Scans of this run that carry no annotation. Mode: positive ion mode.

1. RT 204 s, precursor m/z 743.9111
m/z,Intensity [%]
89.0582,29
131.0695,8
133.0863,10
177.1113,13
178.1151,5
180.0981,6
283.0233,5
287.1473,8
316.1790,5
415.2195,8
437.2348,12
481.2492,5
525.2802,8
593.3477,5
732.4167,23
732.9219,19
733.4183,11
740.3895,24
740.9124,30
741.4180,29
741.9292,16
743.9065,100

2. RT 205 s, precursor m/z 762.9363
m/z,Intensity [%]
89.0583,48
131.0698,10
133.0848,50
177.1095,40
195.1195,13
221.1367,12
393.2098,17
437.2288,11
448.3369,11
481.2612,20
525.2834,14
581.1472,11
751.9470,56
752.4424,21
753.4232,22
754.4261,88
754.9333,31
755.4321,25
760.3812,11
760.4702,31
760.9703,34
762.9346,100

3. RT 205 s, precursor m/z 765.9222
m/z,Intensity [%]
87.0426,14
89.0598,14
133.0845,8
155.0684,5
233.0732,6
305.1563,5
349.1888,8
437.2307,7
449.2119,5
458.0990,5
481.2634,10
525.2858,7
754.4286,27
754.9327,17
755.4191,6
762.4047,42
762.9182,36
763.4346,44
763.9297,17
764.2142,5
764.3927,5
765.9192,100

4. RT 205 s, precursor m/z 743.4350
m/z,Intensity [%]
89.0594,100
111.0420,11
127.0783,9
131.0661,14
133.0845,41
134.0892,10
175.0937,11
177.0928,12
177.1179,31
221.1406,13
239.1505,16
282.0839,13
371.2240,19
375.1994,13
548.3264,10
602.9798,10
611.3175,10
732.4158,28
733.4116,13
740.4008,40
740.9205,41
741.4226,36

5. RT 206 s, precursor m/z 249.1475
m/z,Intensity [%]
107.0810,8
148.0821,5
149.1403,7
153.0881,6
156.0877,5
159.0711,9
175.0344,8
178.9799,5
181.1250,7
183.0363,6
188.0728,9
192.9984,7
201.0876,5
210.1204,5
213.9839,7
219.0208,7
232.0718,5
249.1459,100

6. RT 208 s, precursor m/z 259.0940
m/z,Intensity [%]
79.0534,4
84.0825,5
112.9884,4
119.0898,7
141.1252,4
144.0149,6
148.1777,5
156.1396,4
157.9736,4
172.0637,4
183.0319,6
183.1462,4
186.1312,5
203.0290,4
211.0619,6
213.1276,4
225.0753,7
235.0231,5
235.1892,6
241.2694,4
247.0833,5
259.0930,100

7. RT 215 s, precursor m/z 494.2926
m/z,Intensity [%]
99.0782,7
141.1196,7
170.0947,7
195.0924,6
213.1625,5
349.2104,5
363.1830,5
368.9348,5
396.3271,31
397.3298,9
398.3339,9
414.3379,54
415.3430,17
417.3528,6
434.0903,8
451.1380,5
452.1649,7
491.2726,8
491.7385,8
492.1913,8
492.2899,8
494.2958,100

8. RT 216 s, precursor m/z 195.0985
m/z,Intensity [%]
95.0799,34
105.0293,40
106.0462,37
107.0853,43
108.9594,42
115.9914,30
128.0315,45
134.1037,43
135.0433,100
135.1189,33
137.0315,34
139.0631,31
151.1121,30
155.1453,34
160.1273,60
166.0879,34
167.0042,45
169.0477,33
170.9577,37
173.0821,46
177.1270,33
193.0303,55

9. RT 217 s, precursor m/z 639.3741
m/z,Intensity [%]
133.0855,7
212.1285,9
233.0781,7
284.1517,7
288.1720,6
289.0976,10
299.1737,9
301.1521,9
306.0724,7
343.1625,15
344.1721,47
365.1325,7
466.2376,10
467.2350,6
468.2502,100
469.2498,30
593.2702,7
593.3356,42
594.3337,27
600.3143,6
637.2772,7
639.3789,52

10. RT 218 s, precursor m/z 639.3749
m/z,Intensity [%]
211.1221,8
212.1286,9
231.1144,8
245.1326,11
285.1561,11
301.1471,9
329.1450,11
337.1043,10
343.1660,21
344.1757,42
345.1612,8
365.1370,8
468.2043,13
468.2518,100
469.2503,17
470.2595,9
587.3298,8
593.3385,81
594.3306,44
595.3357,12
637.5421,8
639.3780,67

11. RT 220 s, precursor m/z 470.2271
m/z,Intensity [%]
98.9841,5
149.0554,8
162.0915,9
169.0921,5
197.1097,5
199.1184,6
229.0580,5
239.1188,8
257.1089,7
267.1507,6
279.1628,6
284.1145,5
309.1099,5
317.0641,9
317.1521,5
324.2074,6
345.1455,100
345.2216,5
346.1484,17
347.1569,6
467.2988,7
470.2250,21

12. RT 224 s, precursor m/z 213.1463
m/z,Intensity [%]
95.0501,4
99.0455,3
102.9687,3
105.0340,13
106.0370,3
107.0831,3
109.0677,2
126.9875,2
134.0984,3
136.1190,7
139.0744,2
148.1179,2
149.0618,3
150.0629,18
154.1348,5
161.1353,2
176.1562,2
189.0440,3
191.0636,3
194.1634,2
203.0673,2
213.1461,100

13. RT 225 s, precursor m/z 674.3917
m/z,Intensity [%]
126.0925,4
243.1091,3
257.1351,9
291.1707,5
335.1830,5
335.2193,3
337.1040,4
343.1799,3
350.1914,5
365.0381,4
365.1390,19
387.1323,3
422.2075,8
423.2207,9
424.2251,26
425.2231,6
507.2075,4
549.3003,19
550.3104,10
551.3201,4
613.5705,4
674.3911,100

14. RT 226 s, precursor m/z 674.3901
m/z,Intensity [%]
206.0622,4
247.1362,4
257.1137,6
258.1283,5
325.1524,4
335.2148,7
337.1122,6
343.1667,7
345.1543,5
350.1796,7
365.1335,12
366.2112,5
405.1915,4
423.2076,7
424.2239,20
520.2581,4
531.1773,5
531.2914,5
549.3066,28
550.3152,8
655.3563,4
674.3909,100

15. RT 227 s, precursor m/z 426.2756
m/z,Intensity [%]
163.0804,5
165.0933,8
181.1211,4
183.0670,4
185.1012,6
199.1243,4
200.1194,5
207.0847,4
212.1227,4
219.1214,5
244.1178,4
244.1484,4
249.0636,5
257.1294,9
301.1906,100
302.1943,17
351.1841,5
363.1171,5
418.8650,5
424.2235,8
424.2842,5
426.2699,77

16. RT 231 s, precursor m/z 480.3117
m/z,Intensity [%]
85.0276,8
122.0568,6
137.0585,8
197.0145,8
221.1430,11
239.0616,7
261.1124,8
271.1965,8
320.7178,7
327.2068,9
335.2760,7
345.2209,11
346.2172,8
380.3364,11
382.3468,100
383.3536,23
384.3535,9
429.7174,7
442.3104,6
477.2542,11
478.3116,7
480.3159,30

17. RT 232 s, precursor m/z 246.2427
m/z,Intensity [%]
102.0908,4
124.0832,4
135.1143,5
140.1068,4
150.0087,4
160.9906,3
161.9964,4
194.1009,6
197.0064,3
201.0557,4
204.1253,3
209.0706,8
215.0230,4
226.1198,5
228.2040,4
233.0229,4
238.2084,9
246.2439,100

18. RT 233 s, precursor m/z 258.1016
m/z,Intensity [%]
77.0378,2
105.0323,30
106.0373,4
133.0185,1
160.9898,7
161.9949,2
163.0761,17
164.0788,16
173.0437,1
179.0012,11
191.0614,4
197.0112,13
198.0172,2
209.0678,3
215.0228,26
216.0307,3
229.0829,2
233.0322,2
237.0422,1
249.0990,1
255.0516,1
258.1023,100

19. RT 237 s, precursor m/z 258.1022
m/z,Intensity [%]
105.0322,16
117.0887,5
118.0912,5
145.0713,5
154.0764,4
160.9914,14
163.0747,31
164.0773,24
177.0680,5
179.0022,19
197.0121,29
197.0838,21
198.0190,3
206.0888,19
207.0523,3
209.0655,7
215.0224,36
216.0290,4
217.0288,2
239.1294,3
240.1321,6
258.1006,100

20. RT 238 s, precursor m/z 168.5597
m/z,Intensity [%]
98.9752,7
99.0729,6
105.0332,100
106.0341,25
112.0468,11
112.9879,8
133.0210,9
133.0825,8
145.0986,5
157.0535,94
160.0317,10
165.0400,8
166.0573,25

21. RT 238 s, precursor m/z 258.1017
m/z,Intensity [%]
105.0327,27
106.0359,3
117.0884,6
118.0926,3
136.0655,2
160.9907,13
163.0758,29
164.0792,10
165.0837,3
173.0482,3
179.0020,24
191.0574,6
197.0124,25
197.0832,26
198.0123,3
206.0882,14
209.0693,8
215.0226,44
216.0267,4
233.0346,3
240.1321,6
258.1016,100

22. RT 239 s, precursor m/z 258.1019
m/z,Intensity [%]
105.0336,28
106.0361,6
117.0913,13
123.0457,3
145.0651,3
160.9921,15
163.0751,34
164.0791,22
166.0577,5
173.0512,5
179.0003,29
191.0563,9
197.0125,49
197.0844,44
198.0174,5
206.0880,6
209.0663,5
215.0224,74
216.0261,4
239.1273,3
240.1307,7
258.1021,100

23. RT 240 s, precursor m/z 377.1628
m/z,Intensity [%]
105.0349,2
118.8359,1
145.0679,2
149.0604,1
160.9916,2
178.9997,4
197.0113,5
197.0845,6
215.0238,7
258.1017,100
259.1053,4
260.0973,1
277.0829,2
279.1201,1
295.0840,5
313.0968,3
375.2179,2

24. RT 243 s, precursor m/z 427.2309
m/z,Intensity [%]
87.0208,6
95.0858,6
111.0446,6
124.0901,8
137.0585,6
139.0409,6
160.9996,8
164.1125,7
173.1141,8
187.0658,7
207.1032,10
215.0295,6
220.1504,7
292.2023,6
308.1596,7
365.1963,7
387.1635,7
393.2779,6
406.2048,6
425.2205,10
425.2688,9
427.2288,100

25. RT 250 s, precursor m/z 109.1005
m/z,Intensity [%]
81.0691,10
87.0006,4
96.0088,4
105.0108,3
107.0835,3
109.1001,100

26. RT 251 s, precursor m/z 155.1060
m/z,Intensity [%]
80.0586,1
81.0321,3
81.0693,4
85.0646,2
87.0803,2
95.0483,17
95.0843,7
99.0420,2
107.0881,2
109.1001,100
110.1006,2
113.0562,2
119.0882,2
120.9856,2
127.1132,2
131.9774,2
137.0136,1
137.0969,31
138.0957,4
138.8978,2
149.9818,2
155.1066,38

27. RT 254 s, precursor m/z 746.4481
m/z,Intensity [%]
167.0710,10
170.0838,9
178.9248,12
188.0745,10
251.1510,12
282.0888,12
329.1735,11
341.2380,10
348.0124,10
373.1825,10
390.0685,10
411.1754,10
433.2314,10
435.2463,10
435.2708,14
566.1323,9
621.3525,10
668.2747,10
743.0778,10
744.3665,10
744.4352,18
746.4531,100

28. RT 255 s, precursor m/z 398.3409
m/z,Intensity [%]
99.0303,1
126.0905,1
161.1417,1
163.1142,1
189.1152,1
201.1584,1
211.1376,1
240.1121,1
253.1961,1
263.0137,1
290.8364,1
295.1530,1
296.0943,1
317.1032,1
371.0777,1
379.2094,1
379.2472,1
381.8989,1
382.2090,1
382.7483,1
396.2099,1
398.3418,100

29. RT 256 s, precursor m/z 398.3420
m/z,Intensity [%]
397.2322,1
398.3419,100

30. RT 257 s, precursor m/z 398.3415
m/z,Intensity [%]
398.2383,1
398.3423,100

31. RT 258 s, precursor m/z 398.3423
m/z,Intensity [%]
380.2480,1
396.2076,1
398.3417,100

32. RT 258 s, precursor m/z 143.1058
m/z,Intensity [%]
81.0675,10
96.0838,7
98.9685,7
106.0734,5
107.0629,7
107.0838,16
113.9656,6
125.0960,8
133.0321,7
137.9635,6
143.1071,100

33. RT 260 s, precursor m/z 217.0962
m/z,Intensity [%]
105.0340,40
116.9973,9
129.0310,6
154.9368,6
160.9891,7
161.0382,6
161.0960,7
162.0901,6
170.1483,6
179.0007,7
195.0886,6
197.0080,15
199.1282,10
203.0945,7
206.1087,9
207.0583,11
212.0032,6
215.0189,6
217.1001,100

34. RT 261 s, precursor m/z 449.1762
m/z,Intensity [%]
109.0612,6
109.1017,6
119.0885,6
120.0941,8
135.1311,6
178.9989,8
191.1073,8
213.1650,7
239.0349,6
251.1794,11
253.0600,6
257.0749,6
331.1527,6
379.2966,9
397.3089,15
415.3236,9
429.3068,7
430.3024,8
438.7823,6
447.2186,7
447.2723,20
449.1786,100

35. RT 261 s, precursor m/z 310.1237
m/z,Intensity [%]
100.0196,30
107.9663,3
116.0149,26
118.0301,32
123.0818,3
139.0543,5
166.9565,100
167.9553,3
179.1101,3
179.9896,5
184.9701,12
189.1181,3
197.9962,6
223.0188,21
254.0615,17
255.0637,3
271.8964,3
279.0825,3
291.1932,3
293.2110,4
308.1846,10
310.1218,31

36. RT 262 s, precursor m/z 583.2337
m/z,Intensity [%]
137.0947,7
143.0844,7
241.1349,5
274.1909,5
285.0627,5
295.0970,5
303.0316,8
349.1415,6
375.0464,5
393.0679,5
403.1785,14
414.1011,5
438.2572,9
443.2393,5
463.1911,9
523.2214,20
524.2206,10
530.6508,5
537.3095,5
580.3669,6
581.3392,15
583.2403,100

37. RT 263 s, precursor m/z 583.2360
m/z,Intensity [%]
128.0595,15
199.1065,7
201.1292,9
219.1356,14
239.1128,7
239.1296,7
243.0724,8
263.0973,7
283.1277,8
293.1826,9
337.1136,11
375.0573,7
403.1782,11
428.2430,8
463.1995,22
464.2019,14
523.2127,14
524.2117,7
560.4925,7
580.3389,15
581.3305,21
583.2295,100

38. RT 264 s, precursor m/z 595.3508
m/z,Intensity [%]
124.0634,10
126.0901,22
180.0979,17
184.0840,11
244.1218,12
258.1669,14
275.1401,10
301.1487,10
303.1699,26
322.0526,10
337.1095,26
338.1106,12
339.1771,12
344.1730,12
345.1873,23
387.2014,12
403.0448,18
441.2015,14
470.2676,37
581.3287,11
593.3284,36
595.3496,100

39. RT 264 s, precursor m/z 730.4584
m/z,Intensity [%]
93.0651,8
135.0890,6
143.1120,7
313.1837,8
315.2134,7
337.0992,11
343.1689,8
350.1847,7
372.2496,9
387.1919,6
420.2697,6
435.2849,6
436.2378,8
479.2802,13
480.2939,8
485.2908,8
604.3618,7
605.3698,21
606.3693,8
625.0617,6
728.4380,12
730.4553,100

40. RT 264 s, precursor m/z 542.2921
m/z,Intensity [%]
130.0579,7
154.1010,5
162.1120,100
163.1149,6
321.9308,6
324.1717,5
337.1013,8
339.1754,11
395.4858,9
404.4922,8
418.1139,5
434.2721,6
483.2040,6
484.2267,8
498.4926,16
498.6513,6
498.9922,11
507.4958,14
507.9941,7
527.9943,6
539.2828,8
542.2899,27

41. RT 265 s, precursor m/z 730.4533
m/z,Intensity [%]
180.0929,2
313.1900,7
346.2166,2
406.2762,2
478.2614,3
479.2720,5
480.2289,2
480.2904,11
481.2896,3
489.2387,2
515.8947,3
522.6440,2
523.2385,2
544.3362,3
584.1868,2
592.1856,3
605.3660,11
606.3790,4
607.3774,2
726.4338,2
728.4469,9
730.4550,100

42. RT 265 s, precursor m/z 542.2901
m/z,Intensity [%]
162.1117,100
163.1134,11
164.1091,4
307.1896,4
332.1342,5
337.1052,10
339.1661,6
351.4087,4
381.1765,4
381.2003,5
382.1856,5
386.4778,4
387.2374,4
442.9761,4
483.2196,8
484.2156,6
495.1190,4
498.4916,16
507.5000,8
509.9976,5
539.2531,4
542.2961,28

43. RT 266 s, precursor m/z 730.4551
m/z,Intensity [%]
260.1220,4
267.0975,3
313.1912,8
315.2048,4
360.2299,4
389.7191,4
423.2139,5
425.1580,5
427.0266,4
478.2668,6
479.2761,4
480.2853,20
481.2898,8
603.3538,3
604.3281,3
604.3845,5
605.3733,25
606.3343,4
606.3789,4
722.1638,5
728.4464,14
730.4548,100

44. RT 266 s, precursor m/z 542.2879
m/z,Intensity [%]
125.0883,17
143.1045,23
149.0127,18
162.1127,100
163.1151,22
163.1556,13
263.0884,18
313.0681,15
315.9532,14
337.0977,15
468.1528,14
483.2289,24
498.4907,67
499.0099,16
503.3620,16
507.2999,18
507.5028,51
507.9965,20
510.0253,13
518.9913,13
539.3360,16
542.2928,53

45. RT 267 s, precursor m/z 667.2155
m/z,Intensity [%]
109.0637,1
195.0062,2
231.0982,2
243.0601,1
245.0635,2
259.1019,2
261.8513,2
335.1819,3
337.0382,3
337.1049,49
338.1078,11
339.1059,1
353.0428,1
353.0992,100
354.1053,15
355.0587,1
355.1005,3
372.0015,2
431.9065,1
522.6063,1
549.2261,3
645.7077,1

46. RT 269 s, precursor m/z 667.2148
m/z,Intensity [%]
101.0728,2
109.0654,3
235.0214,3
252.1257,6
253.3035,3
335.2066,5
337.0340,4
337.1037,65
338.1047,11
339.1118,4
340.2035,3
353.0410,4
353.0990,100
354.1014,25
365.1352,4
381.0762,3
441.1226,3
525.2881,3
584.3549,3
595.3771,3
607.1301,3
665.3222,5

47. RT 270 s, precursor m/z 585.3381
m/z,Intensity [%]
160.9921,19
163.1116,11
176.1000,8
201.1306,12
205.0520,8
231.1001,8
337.1006,14
343.1597,10
401.2931,7
403.1832,14
439.2440,8
456.2944,8
463.1999,15
464.2045,12
491.6611,12
495.1800,7
523.1989,15
524.2213,10
537.2932,9
582.3175,20
583.2374,100
583.3039,17

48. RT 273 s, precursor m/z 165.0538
m/z,Intensity [%]
84.0442,3
84.9491,3
105.0351,2
106.0369,3
121.0269,50
122.0316,7
124.0858,2
135.1075,3
148.0787,3
151.0211,4
163.0288,3
165.0556,100

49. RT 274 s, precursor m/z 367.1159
m/z,Intensity [%]
95.0845,3
97.0258,3
149.0894,3
202.1105,3
221.1550,3
231.0290,3
233.0773,9
239.1280,2
243.0974,3
262.0967,2
268.0710,3
269.0093,2
274.0899,2
293.1095,4
310.2123,3
347.6601,4
349.3490,4
353.2115,3
365.0687,3
365.1356,100
365.1960,4
365.2822,3

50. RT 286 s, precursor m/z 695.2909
m/z,Intensity [%]
171.1082,9
253.1604,20
285.0901,8
303.0907,10
316.0120,9
337.1077,27
369.2046,8
380.1553,13
381.1436,13
395.2180,9
403.2596,14
414.2904,9
429.2169,8
532.7393,9
575.2476,15
595.3820,10
635.2676,21
636.2691,36
636.4105,10
677.3164,9
693.3864,10
695.2910,100

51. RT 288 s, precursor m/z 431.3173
m/z,Intensity [%]
97.1015,5
111.0438,12
129.0584,8
133.0637,100
134.0668,16
183.1102,5
185.0557,6
186.1686,6
221.1282,5
226.2316,4
227.1734,5
267.1657,6
279.1227,8
297.0653,5
297.1346,25
299.1471,5
371.2096,5
383.3681,5
413.3022,13
414.3077,8
429.2907,8
431.3190,7

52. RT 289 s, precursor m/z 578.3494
m/z,Intensity [%]
107.0878,10
163.0375,8
186.0150,8
213.1112,12
227.1301,18
261.1072,52
329.1555,8
337.1040,100
338.1110,23
339.1105,16
340.1173,8
355.2133,10
363.2102,12
365.1407,22
366.1355,9
373.2274,15
387.2072,12
461.2466,12
543.3175,15
561.3420,13
576.3447,12
578.3445,12

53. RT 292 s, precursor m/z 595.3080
m/z,Intensity [%]
144.0938,9
149.0982,6
162.1124,8
166.0964,7
180.1012,7
209.0827,11
279.1475,10
307.0954,17
308.0998,10
337.1076,12
365.1472,9
397.2187,7
402.6878,7
409.2267,13
415.2589,7
435.2062,7
451.2249,6
506.2324,6
583.6761,8
592.3216,10
593.3270,22
595.3101,100

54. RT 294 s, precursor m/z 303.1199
m/z,Intensity [%]
105.0287,8
108.1023,9
117.0151,5
131.0008,5
135.1159,5
157.0472,5
163.0755,13
167.1254,4
168.1127,4
185.0839,6
215.0584,4
224.1243,5
232.2129,5
244.2887,6
257.1335,5
261.1421,5
276.0653,4
280.1470,6
281.0005,5
281.9039,5
301.1433,9
303.1219,100

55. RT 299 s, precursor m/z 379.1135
m/z,Intensity [%]
149.0581,8
156.0966,8
175.0704,5
178.9941,5
205.1191,6
208.8667,6
224.0368,6
231.1904,6
252.1029,7
257.0777,5
261.1489,8
271.2047,11
298.1212,6
301.1908,7
316.2237,6
331.2358,7
348.1312,8
358.2591,7
369.1927,8
377.2186,9
377.3293,7
379.1147,100

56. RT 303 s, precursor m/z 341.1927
m/z,Intensity [%]
95.0473,6
101.0347,10
105.0310,21
127.1122,9
149.0655,10
160.1069,7
163.0752,100
179.1061,6
220.1276,7
269.1370,10
280.1557,8
286.1299,6
291.1575,7
291.2323,6
292.1442,8
299.0929,10
322.1654,7
333.1579,8
339.1194,25
339.1757,8
339.2690,7
341.1951,60

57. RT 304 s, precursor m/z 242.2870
m/z,Intensity [%]
85.0944,3
116.9479,4
139.1100,3
155.0950,4
179.0677,5
191.1782,3
197.0105,3
198.1100,3
201.0003,4
201.2018,3
220.9739,4
232.1226,11
242.2849,100

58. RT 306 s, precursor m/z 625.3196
m/z,Intensity [%]
83.0837,2
125.0916,2
169.1022,2
227.1298,2
248.9755,1
265.1478,2
268.1392,2
310.2359,2
337.1049,5
377.2585,2
414.9607,2
428.1711,2
437.2197,9
438.2127,2
455.2192,2
510.2123,2
514.7647,2
540.0120,3
622.0291,10
623.0435,3
623.3722,3
625.3224,100

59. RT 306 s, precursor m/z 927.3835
m/z,Intensity [%]
229.9237,3
247.1493,4
247.9264,3
305.1870,3
322.9341,2
545.9711,3
678.9772,6
687.3000,4
789.9899,3
790.9957,8
791.9935,2
807.3444,4
808.3644,3
867.3613,8
868.3675,4
869.3655,3
922.0131,2
923.0120,100
923.9119,2
924.0115,30
925.0151,8
927.3895,45

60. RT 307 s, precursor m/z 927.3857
m/z,Intensity [%]
155.0836,3
229.9209,3
319.9329,3
321.9270,4
365.2100,4
433.9433,3
565.9705,3
627.2805,4
677.9641,3
678.9804,7
747.2968,4
790.9296,3
790.9977,7
791.9885,3
807.3432,8
808.3305,3
867.3649,13
868.3760,7
923.0123,100
924.0126,36
925.0088,4
927.3798,66

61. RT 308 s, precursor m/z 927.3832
m/z,Intensity [%]
195.1203,3
219.1222,3
245.9327,4
247.9312,7
339.9391,3
366.2155,6
425.2376,4
453.9489,4
565.9696,4
567.2540,3
678.9726,4
747.3218,8
789.9833,4
790.9964,12
791.9951,5
807.3387,8
867.3707,19
868.3660,4
923.0147,100
924.0146,32
924.9993,4
927.3829,70

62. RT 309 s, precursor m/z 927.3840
m/z,Intensity [%]
245.9370,3
247.9324,4
305.1877,4
319.9304,4
321.9307,3
433.9448,3
677.9835,3
678.9729,6
679.9799,3
687.2879,4
789.9984,4
790.9892,9
791.9896,3
807.3340,3
867.3674,11
868.3700,4
922.0186,4
923.0112,100
923.9210,3
924.0212,31
925.0157,5
927.3789,50

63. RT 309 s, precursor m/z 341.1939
m/z,Intensity [%]
105.0338,22
107.0700,5
115.0532,4
117.0363,4
124.0591,5
133.1035,5
141.0925,4
163.0751,100
164.0786,6
168.1398,4
186.0975,5
270.1054,5
282.9206,4
296.3096,5
299.1591,8
305.1764,4
321.1761,6
330.6761,5
331.2290,7
339.1130,10
339.2037,7
341.1935,80

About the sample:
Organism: Homo sapiens
Instrument: maXis
Preparation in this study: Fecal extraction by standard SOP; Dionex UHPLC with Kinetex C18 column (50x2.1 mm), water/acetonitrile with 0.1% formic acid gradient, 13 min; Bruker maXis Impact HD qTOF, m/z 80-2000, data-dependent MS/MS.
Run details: material: feces
Project: Danone fermentation study
Keywords: fecal, fermentation, fermented foods
